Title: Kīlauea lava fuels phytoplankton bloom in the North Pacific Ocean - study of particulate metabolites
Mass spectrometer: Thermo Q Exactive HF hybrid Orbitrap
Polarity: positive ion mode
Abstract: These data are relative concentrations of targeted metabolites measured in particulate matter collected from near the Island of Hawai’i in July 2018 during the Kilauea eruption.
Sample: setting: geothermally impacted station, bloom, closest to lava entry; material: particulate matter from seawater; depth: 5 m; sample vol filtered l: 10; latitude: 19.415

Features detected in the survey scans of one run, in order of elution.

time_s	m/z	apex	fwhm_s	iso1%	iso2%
418	456.3169	4.0e4	6	-	-
418	227.1278	1.7e5	3	-	-
418	518.8731	4.0e4	9	-	-
419	102.0918	8.4e4	74	-	-
419	176.5538	4.5e4	14	-	-
419	111.0206	4.9e5	2	-	-
420	396.8017	4.3e5	3	46	-
420	222.5992	6.0e4	8	-	-
420	407.7926	5.0e4	2	-	-
420	95.0496	3.8e5	10	-	-
420	156.9907	2.2e5	4	-	-
420	274.0897	4.3e4	4	-	-
421	188.5634	2.3e5	7	-	-
421	513.3249	5.5e4	3	-	-
421	183.9886	6.3e4	20	-	-
421	388.2894	5.7e4	2	-	-
421	197.0201	4.1e4	5	-	-
421	111.0205	5.1e5	3	-	-
421	364.1967	5.6e4	3	-	-
422	519.2780	1.2e5	2	36	-
422	497.2959	1.1e5	3	26	-
422	581.9306	9.1e4	2	25	-
422	192.1383	8.5e4	5	-	-
422	542.3539	4.0e4	2	-	-
422	413.2886	1.3e5	5	65	-
422	363.2622	5.9e4	3	55	-
422	209.0768	8.1e4	17	-	-
422	692.8374	6.2e4	2	-	-
422	222.6008	5.3e4	2	-	-
423	156.9906	1.9e5	4	-	-
423	218.1572	8.0e4	23	-	-
423	168.0099	7.5e4	346	-	-
423	95.0496	3.7e5	3	-	-
423	454.3277	7.3e4	4	-	-
423	363.1948	5.6e4	3	-	-
424	111.5219	5.1e4	7	-	-
424	141.9835	5.1e4	25	-	-
424	261.1098	1.1e5	3	-	-
424	111.0206	4.8e5	9	-	-
424	197.0200	4.8e4	5	-	-
425	163.0754	1.1e5	4	-	-
425	239.1278	8.2e4	3	-	-
425	348.7490	6.8e4	3	-	-
425	396.8017	2.6e5	3	47	-
425	246.2428	8.5e4	8	-	-
425	332.1527	6.7e4	2	-	-
425	155.9936	2.2e5	511	-	-
426	370.2702	1.3e5	3	49	-
426	461.3411	4.4e4	5	88	-
426	581.9308	1.1e5	3	60	-
426	388.2897	8.7e4	3	53	-
426	155.9873	5.1e4	139	-	-
426	501.8701	4.2e4	3	79	-
426	188.5634	2.3e5	15	-	-
426	102.0273	7.0e4	15	-	-
427	456.2747	3.2e5	3	31	-
427	192.0618	2.0e5	668	-	-
427	169.0088	7.5e4	96	-	-
427	200.0329	5.4e4	160	-	-
427	156.9907	1.9e5	2	-	-
427	334.2595	1.4e5	3	28	-
427	297.2061	6.2e4	3	-	-
428	95.0496	3.6e5	21	-	-
428	541.3223	7.7e4	2	-	-
428	102.0409	8.0e4	13	-	-
428	313.2373	5.9e4	2	-	-
428	445.8200	4.7e4	6	46	-
428	156.9907	2.0e5	4	-	-
428	349.2586	9.5e4	2	-	-
428	563.3044	6.3e4	2	-	-
428	405.2913	4.3e4	6	-	-
429	525.8810	2.8e5	6	51	-
429	295.2269	7.0e4	3	-	-
429	111.5220	5.5e4	5	-	-
429	241.1799	4.6e4	11	-	-
429	148.1059	1.7e5	3	-	-
429	223.1380	1.1e5	3	-	-
430	389.7938	8.2e4	2	48	-
430	99.0141	4.2e4	10	-	-
431	156.9907	2.0e5	2	-	-
431	412.2809	1.8e5	3	52	-
431	315.1580	4.9e4	3	-	-
432	350.9229	6.3e4	6	59	-
432	243.2067	6.7e4	3	-	-
432	413.2886	4.0e5	3	50	-
432	111.5221	5.1e4	5	-	-
432	424.2797	4.5e4	2	-	-
433	464.3352	5.7e4	2	-	-
433	453.3438	6.2e5	3	60	-
433	156.9906	2.0e5	3	-	-
433	253.1435	5.5e4	3	-	-
434	602.3750	7.0e5	2	34	6
434	585.3484	5.8e4	3	-	-
434	184.1697	1.2e5	3	-	-
434	166.1590	8.8e4	3	-	-
434	149.1325	4.8e4	3	-	-
434	638.4727	4.7e4	8	-	-
434	197.0199	4.3e4	4	-	-
434	442.3276	4.1e4	3	-	-
434	230.1751	8.7e5	3	13	-
